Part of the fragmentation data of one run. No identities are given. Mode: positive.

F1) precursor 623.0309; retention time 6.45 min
peaks = [(331.9539, 27), (351.9593, 16), (393.9708, 34), (413.9763, 29), (455.9868, 23), (475.9927, 27), (477.9910, 38), (540.0073, 68), (558.0187, 26), (623.0327, 100)]

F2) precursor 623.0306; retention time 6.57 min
peaks = [(331.9546, 22), (393.9708, 38), (413.9792, 25), (415.9704, 23), (455.9886, 28), (475.9931, 32), (477.9898, 44), (540.0074, 76), (558.0144, 25), (623.0306, 100)]

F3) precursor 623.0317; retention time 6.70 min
peaks = [(331.9526, 25), (351.9602, 21), (393.9707, 34), (413.9770, 26), (455.9883, 32), (475.9915, 34), (477.9892, 43), (540.0065, 79), (558.0157, 30), (623.0320, 100)]

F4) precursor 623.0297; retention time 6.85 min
peaks = [(331.9546, 26), (393.9711, 39), (413.9757, 18), (415.9765, 22), (455.9873, 18), (475.9939, 23), (477.9891, 34), (540.0065, 73), (558.0195, 30), (623.0323, 100)]

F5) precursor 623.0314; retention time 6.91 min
peaks = [(331.9532, 32), (351.9606, 19), (393.9694, 41), (413.9783, 27), (455.9891, 30), (475.9918, 29), (477.9897, 37), (540.0048, 75), (558.0174, 25), (623.0308, 100)]

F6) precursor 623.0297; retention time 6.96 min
peaks = [(331.9543, 21), (393.9690, 33), (413.9778, 27), (415.9724, 21), (455.9892, 27), (475.9934, 32), (477.9885, 43), (540.0065, 68), (558.0179, 27), (623.0312, 100)]

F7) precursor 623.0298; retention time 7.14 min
peaks = [(331.9537, 28), (393.9716, 32), (413.9783, 24), (415.9712, 15), (455.9911, 28), (475.9958, 27), (477.9898, 36), (540.0070, 71), (558.0151, 18), (623.0312, 100)]

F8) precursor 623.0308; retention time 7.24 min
peaks = [(331.9542, 29), (393.9716, 46), (413.9777, 22), (415.9714, 23), (455.9865, 28), (475.9937, 31), (477.9876, 46), (540.0057, 72), (558.0160, 31), (623.0322, 100)]

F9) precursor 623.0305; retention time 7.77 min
peaks = [(331.9531, 24), (393.9711, 42), (413.9734, 22), (415.9727, 19), (455.9890, 29), (475.9951, 32), (477.9911, 39), (540.0056, 77), (558.0176, 27), (623.0300, 100)]

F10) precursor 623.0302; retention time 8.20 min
peaks = [(331.9530, 23), (351.9572, 21), (393.9692, 39), (413.9784, 24), (455.9870, 22), (475.9945, 24), (477.9882, 43), (540.0067, 74), (558.0144, 32), (623.0312, 100)]

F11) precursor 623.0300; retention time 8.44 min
peaks = [(289.9443, 17), (331.9554, 18), (393.9695, 35), (413.9756, 21), (455.9891, 26), (475.9937, 26), (477.9900, 40), (540.0083, 71), (558.0197, 27), (623.0309, 100)]

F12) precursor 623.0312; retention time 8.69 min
peaks = [(331.9551, 28), (393.9717, 39), (413.9776, 29), (415.9735, 19), (455.9882, 20), (475.9949, 33), (477.9901, 50), (540.0054, 76), (558.0189, 24), (623.0328, 100)]

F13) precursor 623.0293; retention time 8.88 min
peaks = [(331.9558, 19), (393.9717, 31), (413.9763, 20), (415.9709, 19), (455.9876, 31), (475.9938, 35), (477.9895, 31), (540.0061, 91), (558.0184, 24), (623.0308, 100)]

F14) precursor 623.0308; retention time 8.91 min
peaks = [(331.9535, 21), (351.9583, 15), (393.9709, 29), (413.9755, 22), (455.9874, 26), (475.9942, 28), (477.9894, 41), (540.0068, 67), (558.0194, 19), (623.0312, 100)]

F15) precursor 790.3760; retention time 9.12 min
peaks = [(105.0696, 100), (106.0730, 8), (121.0644, 44), (129.0545, 11), (147.0648, 12), (267.1221, 14), (387.1798, 74), (388.1830, 16), (404.2062, 29), (409.1619, 44)]

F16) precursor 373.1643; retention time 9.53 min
peaks = [(119.0489, 100), (125.0707, 10), (208.1440, 15), (209.1281, 43), (218.1283, 26), (237.1116, 9), (275.1742, 21), (292.2009, 42), (293.1857, 16), (302.1853, 38)]

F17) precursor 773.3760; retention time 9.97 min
peaks = [(175.0152, 10), (231.0778, 7), (275.0676, 8), (331.1303, 100), (332.1338, 14), (387.1927, 93), (388.1967, 17), (773.3798, 6)]

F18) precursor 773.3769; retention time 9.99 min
peaks = [(175.0152, 12), (231.0784, 6), (275.0679, 7), (331.1305, 100), (332.1339, 14), (387.1934, 90), (388.1962, 17), (773.3792, 5)]

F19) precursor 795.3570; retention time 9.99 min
peaks = [(409.1749, 100), (410.1789, 19), (795.3608, 13)]

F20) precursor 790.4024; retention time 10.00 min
peaks = [(331.1303, 62), (332.1349, 10), (387.1936, 100), (388.1963, 18), (404.2198, 12), (409.1750, 33)]

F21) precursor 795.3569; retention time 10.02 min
peaks = [(409.1744, 100), (410.1776, 18), (795.3575, 12)]

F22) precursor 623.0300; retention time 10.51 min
peaks = [(331.9536, 23), (393.9696, 44), (413.9764, 24), (415.9762, 27), (455.9870, 31), (475.9946, 29), (477.9914, 45), (540.0071, 82), (558.0175, 27), (623.0312, 100)]

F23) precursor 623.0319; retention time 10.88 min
peaks = [(331.9543, 24), (393.9697, 38), (413.9761, 22), (415.9708, 16), (455.9865, 24), (475.9918, 19), (477.9909, 32), (540.0077, 64), (558.0188, 21), (623.0327, 100)]

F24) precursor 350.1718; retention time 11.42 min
peaks = [(81.0699, 5), (115.0384, 5), (123.1165, 7), (124.1118, 48), (136.0522, 100), (137.0554, 6), (138.0491, 19), (162.0676, 4), (256.1552, 8), (350.1722, 38)]

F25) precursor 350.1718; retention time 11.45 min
peaks = [(81.0695, 5), (123.1167, 10), (124.1116, 41), (136.0520, 100), (137.0556, 5), (138.0489, 17), (256.1548, 6), (350.1726, 35)]

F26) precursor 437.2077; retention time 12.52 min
peaks = [(195.0120, 25), (204.0173, 21), (204.9806, 14), (261.0428, 22), (279.0533, 24), (279.1059, 23), (297.0646, 39), (298.1324, 21), (307.1374, 79), (437.2078, 100)]

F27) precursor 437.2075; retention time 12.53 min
peaks = [(195.0124, 24), (204.0188, 20), (204.9807, 15), (261.0432, 23), (279.0543, 28), (279.1070, 23), (297.0648, 32), (298.1327, 20), (307.1381, 75), (437.2081, 100)]

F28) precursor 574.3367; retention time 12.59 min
peaks = [(149.0230, 100), (150.0266, 8), (205.0854, 34), (206.0891, 6), (279.1588, 32), (280.1634, 5), (301.1407, 13), (437.2072, 9)]

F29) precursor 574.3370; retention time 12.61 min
peaks = [(70.0284, 8), (105.0695, 10), (122.0959, 14), (149.0230, 100), (150.0266, 9), (191.1178, 15), (205.0857, 29), (279.1588, 38), (301.1411, 13), (452.2653, 9)]

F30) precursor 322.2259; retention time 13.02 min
peaks = [(95.0858, 21), (112.0281, 21), (131.0015, 49), (149.0120, 30), (211.2038, 23), (217.1274, 34), (285.1736, 26), (285.2415, 36), (303.1845, 34), (322.2261, 100)]

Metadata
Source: Burkholderia cenocepacia
Mass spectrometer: impact II
Sample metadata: extract: ethyl acetate; strain: J2315; method: positive mode, impact II; medium: M9 minimal medium
Dataset: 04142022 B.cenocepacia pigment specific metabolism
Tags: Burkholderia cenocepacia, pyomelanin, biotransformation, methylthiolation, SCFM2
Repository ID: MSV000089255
